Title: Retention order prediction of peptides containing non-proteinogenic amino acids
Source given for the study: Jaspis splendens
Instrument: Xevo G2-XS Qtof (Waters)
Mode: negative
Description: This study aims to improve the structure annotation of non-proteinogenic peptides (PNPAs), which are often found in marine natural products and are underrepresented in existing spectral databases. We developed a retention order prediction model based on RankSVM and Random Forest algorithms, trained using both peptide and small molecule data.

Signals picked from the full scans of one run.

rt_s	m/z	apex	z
59	358.028	1.1e3	1
59	486.959	9.0e2	-
59	197.817	1.1e3	-
59	325.117	4.0e3	-
59	361.092	1.0e3	1
59	371.118	7.7e2	-
60	358.033	1.1e3	-
60	358.027	8.4e2	-
61	389.039	1.5e3	-
70	388.040	1.7e3	-
72	388.031	8.9e2	-
73	388.040	1.4e3	-
76	411.898	1.2e3	-
76	112.986	2.5e4	-
76	68.996	7.7e3	-
84	390.033	1.2e3	-
86	390.053	9.8e2	-
86	390.033	1.7e3	-
88	358.028	7.5e2	1
90	358.031	8.4e2	-
93	486.960	9.5e2	-
96	358.030	1.3e3	-
97	486.956	1.1e3	-
98	358.029	1.2e3	-
100	486.968	9.8e2	-
100	391.041	9.3e2	-
101	486.951	7.9e2	-
102	358.024	8.2e2	-
102	486.957	1.0e3	-
105	358.042	8.6e2	-
106	391.045	9.4e2	-
106	391.036	1.0e3	1
107	358.029	2.0e3	-
108	391.040	1.8e3	1
108	467.999	1.1e3	-
108	96.961	9.2e2	-
108	388.041	1.3e5	-
108	822.143	8.9e2	-
109	390.038	1.4e4	-
109	389.043	1.8e4	-
109	391.050	1.4e3	-
109	829.998	1.4e3	-
109	391.035	8.2e2	-
110	486.959	1.3e3	-
110	391.043	9.6e2	-
110	830.008	8.4e2	1
111	325.116	5.5e3	1
114	390.045	9.1e2	-
119	425.052	1.1e3	-
120	425.041	1.1e3	-
120	426.041	8.0e2	-
120	425.048	1.1e3	-
122	424.040	7.9e3	-
122	425.043	1.7e3	-
123	426.040	1.1e3	-
124	424.049	1.4e3	-
133	135.046	1.7e3	-
133	297.099	1.3e3	-
133	373.048	1.2e3	-
134	372.045	8.4e3	-
134	374.042	8.8e2	1
134	299.077	1.0e3	1
135	374.046	7.5e2	-
135	137.025	2.3e3	1
135	299.080	1.4e3	-
137	137.026	1.1e3	1
137	638.163	9.4e2	1
137	637.167	4.0e3	1
139	153.020	3.3e3	1
139	789.210	1.2e3	1
139	197.010	1.4e3	-
139	637.153	9.1e2	-
141	343.105	9.2e2	-
141	153.018	1.3e3	1
141	789.216	2.9e3	1
142	343.101	1.1e3	-
142	773.215	8.4e2	-
143	759.202	2.0e3	-
143	649.167	2.7e3	-
144	650.164	8.5e2	-
144	789.214	4.0e3	1
145	741.212	1.0e3	-
145	812.107	7.8e2	-
147	790.201	7.7e2	1
147	329.087	8.8e2	-
147	165.059	8.3e2	-
148	665.172	8.2e2	-
148	758.186	1.3e3	-
148	475.114	8.5e2	1
148	297.099	3.7e3	1
148	329.091	1.1e3	-
148	135.045	2.5e3	1
148	167.035	9.2e2	1
148	165.054	8.7e2	-
148	327.110	1.4e3	1
148	762.217	1.3e3	-
149	165.057	8.9e2	-
149	857.178	8.8e2	-
149	773.185	1.6e3	-
149	795.180	1.0e3	-
150	1520.440	1.3e3	-
150	743.202	1.4e3	-
150	857.165	1.5e3	1
150	1519.414	2.4e3	-
150	758.192	2.9e3	-
150	761.209	8.7e3	-
151	759.203	8.1e4	-
151	813.121	9.9e2	-
151	757.188	7.7e3	-
151	773.177	1.3e3	-
151	857.184	1.1e3	-
151	760.207	2.7e4	-
151	812.114	2.0e3	-
151	1520.420	1.6e3	-
151	762.210	1.9e3	-
151	1501.403	1.5e3	-
152	773.186	1.9e3	1
152	762.196	9.3e2	-
152	742.196	5.4e3	1
152	343.103	1.1e3	-
152	1502.402	8.5e2	1
152	857.172	1.1e3	-
152	741.193	1.4e4	-
152	665.154	9.7e2	1
153	795.182	1.0e3	1
153	813.124	1.2e3	-
153	773.181	1.2e3	-
153	857.164	1.1e3	-
153	762.226	9.0e2	-
153	665.155	8.4e2	-
153	1520.391	9.0e2	-
153	475.114	7.7e2	-
153	743.197	1.5e3	-
154	773.193	1.1e3	-
154	812.112	1.7e3	1
155	813.103	8.1e2	-
155	757.207	1.7e3	-
155	758.182	1.1e3	-
155	812.120	1.4e3	-
155	758.193	1.3e3	-
156	812.104	7.6e2	-
156	743.201	7.7e2	-
158	315.110	3.4e3	-
158	169.015	5.2e3	-
159	153.057	9.6e2	1
159	447.117	2.8e3	-
159	833.213	1.1e3	-
159	787.200	1.7e3	1
159	761.222	8.3e2	-
159	151.004	9.2e2	-
160	773.214	1.0e3	-
160	760.225	1.2e3	-
160	760.197	1.3e3	-
160	787.196	1.0e3	-
160	741.201	1.2e3	1
161	760.208	1.4e3	1
161	741.178	1.0e3	-
161	447.108	8.4e2	-
162	299.047	2.1e3	-
162	169.020	1.0e3	-
162	760.200	1.0e3	-
163	109.030	1.2e3	1
163	153.020	5.1e3	1
163	625.146	1.2e3	1
165	464.095	7.8e2	-
165	759.189	9.1e2	-
166	464.091	1.3e3	-
166	463.091	6.2e3	-
166	461.133	3.6e3	1
167	386.061	2.2e3	-
167	759.194	9.0e2	-
167	577.141	9.6e2	-
168	461.122	1.1e3	-
168	461.136	1.7e3	1
168	759.215	9.7e2	-
169	577.144	8.6e2	-
171	759.204	1.2e3	-
173	299.115	2.3e3	-
174	385.117	1.0e3	-
174	579.135	8.7e2	1
175	385.119	7.5e2	-
176	579.143	1.2e3	1
176	255.060	8.7e2	-
177	255.052	8.4e2	-
178	579.142	8.7e2	-
178	327.110	6.5e3	-
178	147.046	4.0e3	1
178	426.034	9.0e2	-
179	537.200	1.5e3	-
179	328.114	1.0e3	-
180	385.115	7.9e2	-
180	427.127	3.1e3	-
180	327.106	1.2e3	-
180	417.094	9.9e2	-
181	385.114	8.1e2	-
181	417.099	9.2e2	-
182	802.247	3.0e3	-
182	344.151	1.0e3	1
182	1026.388	1.1e3	-
182	328.158	1.2e4	1
182	206.972	8.7e2	-
182	1025.385	1.7e3	-
182	803.247	1.3e3	-
182	329.125	1.1e3	-
183	178.979	1.1e3	-
183	206.974	9.0e2	-
183	1025.371	1.5e3	-
183	329.127	1.9e3	-
183	669.244	2.6e3	1
183	715.248	2.3e3	-
185	315.074	5.4e3	-
185	153.021	9.9e2	1
185	316.079	8.2e2	-
186	775.198	2.4e3	-
187	385.116	3.0e3	-
187	223.062	2.1e3	-
187	177.058	8.3e2	-
187	357.122	8.5e2	-
189	787.199	2.7e3	1
190	289.075	2.4e3	-
190	383.137	3.9e3	-
190	401.147	1.8e3	-
190	285.061	1.2e3	-
190	289.067	1.1e3	-
190	209.045	7.7e2	-
193	457.138	1.1e3	1
193	239.022	9.1e2	-
193	239.019	8.1e2	-
195	577.139	3.8e3	-
197	578.145	1.2e3	-
199	577.137	9.8e2	1
199	313.132	2.4e3	1
199	576.140	1.0e3	-
199	525.203	3.5e3	-
199	576.121	1.3e3	-
200	861.206	1.0e3	-
200	575.124	8.8e3	1
200	285.064	2.3e3	-
201	861.194	1.2e3	-
201	511.113	1.1e3	1
201	253.038	1.0e3	1
201	209.047	2.6e3	1
201	285.062	2.1e3	-
201	525.194	1.2e3	-
201	253.042	8.1e2	-
202	757.189	4.5e3	1
207	343.137	8.4e2	-
208	255.055	7.8e2	-
208	343.141	7.9e2	-
208	787.196	1.3e3	-
208	291.074	1.8e3	-
208	245.085	1.3e3	-
209	632.082	9.7e2	-
209	633.071	1.0e3	-
209	787.197	9.5e2	-
209	632.068	3.2e3	-
209	289.074	1.4e5	1
209	579.155	8.7e3	1
209	245.083	3.6e3	1
209	424.076	9.4e2	-
210	125.024	9.4e2	-
210	921.144	7.8e2	1
210	307.084	1.4e3	-
210	137.024	1.1e3	-
210	287.058	2.1e4	-
210	259.063	2.1e3	-
210	921.130	7.7e2	-
210	422.062	2.0e4	1
210	633.066	1.1e3	1
210	577.141	4.7e3	-
210	288.062	3.5e3	-
210	165.018	9.0e2	-
210	243.068	8.1e2	-
210	303.053	3.2e3	-
210	424.067	1.5e3	-
211	125.027	8.3e2	-
212	178.999	1.5e3	-
215	529.158	1.4e3	-
215	232.073	1.6e3	-
215	225.009	2.7e3	-
215	529.158	1.9e3	-
216	477.105	8.3e2	-
216	231.071	2.7e4	1
217	525.127	1.6e3	1
218	289.070	1.0e3	-
219	281.142	3.5e3	-
221	133.030	1.2e3	-
221	307.089	2.5e3	-
221	231.069	1.6e3	-
221	408.963	8.0e3	1
221	405.963	2.0e3	1
221	816.926	1.8e3	-
221	424.958	1.1e3	-
221	177.021	1.2e5	1
221	815.921	1.6e3	-
222	407.960	3.7e4	-
222	176.012	2.2e3	-
222	266.916	1.6e3	-
222	379.006	9.8e2	1
222	276.945	1.4e3	-
222	179.025	1.3e3	-
222	307.089	7.9e2	-
223	149.023	8.9e2	-
223	191.000	3.6e3	1
223	547.977	8.5e2	-
224	318.035	9.0e2	-
224	349.061	1.7e3	-
224	317.032	4.7e3	-
226	495.115	1.7e3	-
226	578.140	7.5e2	-
227	577.140	2.6e3	1
227	578.134	7.6e2	1
235	402.094	1.3e3	1
237	177.023	9.9e2	-
238	577.139	1.4e3	1
238	177.020	8.8e2	-
239	195.067	8.3e2	-
239	577.150	1.1e3	1
240	357.120	2.6e3	-
240	577.136	1.2e3	-
242	432.101	1.5e3	-
242	539.142	1.2e3	-
242	465.172	8.9e2	-
242	431.101	6.4e3	-
243	461.076	8.9e2	-
244	398.183	1.4e3	-
245	153.020	7.5e2	-
248	591.156	1.9e3	-
248	345.025	1.1e3	-
248	752.036	2.3e3	-
249	448.981	8.7e2	-
249	591.170	9.7e2	-
249	301.033	1.1e3	-
249	1049.186	1.1e3	1
249	753.030	8.8e2	-
249	682.117	3.3e3	-
249	300.026	1.3e3	-
249	702.133	1.1e3	1
249	365.053	3.0e3	1
249	663.101	2.3e3	1
249	349.059	1.6e5	1
249	697.114	3.6e3	-
249	363.036	1.0e3	-
249	178.999	9.9e2	-
249	698.102	8.0e2	-
249	1103.101	7.6e2	1
249	331.048	9.4e4	1
249	681.115	9.9e3	-
249	299.021	3.7e3	-
249	605.169	2.0e3	-
249	317.031	1.7e3	-
249	301.036	1.2e3	-
250	683.118	9.7e2	1
250	699.125	6.5e4	1
250	697.108	4.3e3	1
250	1049.188	1.5e3	-
250	347.043	4.8e4	1
250	351.064	5.5e3	-
250	1102.095	1.4e3	-
250	329.032	3.0e4	1
250	300.031	1.6e3	-
250	273.041	1.6e3	1
250	363.045	1.1e3	-
250	116.929	9.3e2	-
250	301.032	8.8e2	-
251	697.120	8.4e2	-
252	753.043	9.2e2	-
252	701.139	1.6e3	-
252	168.038	1.2e3	1
252	167.036	1.2e4	-
252	845.301	8.3e2	-
253	330.039	8.5e2	-
253	577.139	2.5e3	1
253	332.066	9.6e2	-
253	345.025	9.3e2	-
254	229.015	4.7e3	-
254	577.128	1.2e3	-
254	230.023	7.6e2	-
255	351.068	7.6e2	-
256	348.048	1.1e3	-
256	699.128	1.7e3	-
258	329.033	1.2e3	-
259	699.136	9.8e2	-
259	329.040	8.2e2	-
260	299.025	7.8e2	-
260	348.054	8.1e2	-
260	363.080	1.6e3	-
260	329.034	1.1e3	-
261	348.048	9.1e2	-
262	363.077	2.0e3	-
262	329.029	7.8e2	-
263	332.048	1.7e3	1
263	168.990	1.9e4	-
263	212.981	2.6e3	-
264	332.052	1.3e3	-
265	212.980	2.1e3	-
266	348.175	9.0e2	1
266	443.982	9.3e2	-
267	329.032	1.1e3	-
267	195.031	2.8e4	-
